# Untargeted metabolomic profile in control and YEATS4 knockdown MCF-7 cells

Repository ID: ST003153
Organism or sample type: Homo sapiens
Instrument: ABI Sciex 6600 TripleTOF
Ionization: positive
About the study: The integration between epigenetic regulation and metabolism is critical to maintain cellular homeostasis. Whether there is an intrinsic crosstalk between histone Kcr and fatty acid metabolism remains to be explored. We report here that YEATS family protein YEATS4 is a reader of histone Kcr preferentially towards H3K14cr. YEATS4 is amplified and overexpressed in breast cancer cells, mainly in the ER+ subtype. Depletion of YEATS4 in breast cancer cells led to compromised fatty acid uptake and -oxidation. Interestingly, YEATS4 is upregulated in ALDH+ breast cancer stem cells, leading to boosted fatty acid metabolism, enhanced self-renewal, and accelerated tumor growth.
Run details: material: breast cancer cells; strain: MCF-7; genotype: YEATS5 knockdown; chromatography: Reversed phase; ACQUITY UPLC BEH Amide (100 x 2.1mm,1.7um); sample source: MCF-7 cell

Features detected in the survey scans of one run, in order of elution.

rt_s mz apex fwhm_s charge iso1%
282 180.108 4.4e3 4 - -
282 287.139 4.2e3 7 - -
282 238.045 3.6e3 9 - -
282 363.104 1.7e3 7 - -
282 295.105 1.3e3 6 - -
283 256.975 1.0e4 7 - -
283 245.159 6.1e3 3 - -
283 314.035 3.5e3 7 - -
283 121.088 3.3e3 6 - -
283 357.229 1.7e3 5 - -
283 141.044 1.4e3 7 - -
284 214.962 3.5e3 7 - -
285 226.112 5.3e3 3 - -
285 302.104 4.7e3 2 - -
285 167.037 4.3e3 2 - -
285 180.985 2.4e3 8 - -
285 211.084 2.3e3 8 - -
285 261.065 1.8e3 7 - -
285 385.113 1.7e3 5 - -
286 279.167 5.4e3 2 - -
286 444.286 3.5e3 3 - -
286 495.240 2.7e3 3 1 29
286 445.289 1.8e3 2 - -
286 369.095 1.6e3 6 - -
286 611.209 1.3e3 11 1 57
286 203.510 9.3e3 5 1 12
286 272.022 2.4e3 8 - -
286 248.036 2.2e3 6 - -
286 610.212 2.0e3 6 - -
286 359.104 1.9e3 4 - -
286 83.012 2.4e3 57 - -
286 684.236 1.6e3 5 1 71
286 537.186 1.5e3 5 - -
287 347.206 3.1e3 6 - -
287 100.938 2.5e3 83 - -
287 228.141 1.8e3 4 - -
287 396.041 1.4e3 6 - -
288 170.069 1.1e4 7 1 10
288 243.178 1.0e4 4 - -
288 231.106 4.6e3 2 - -
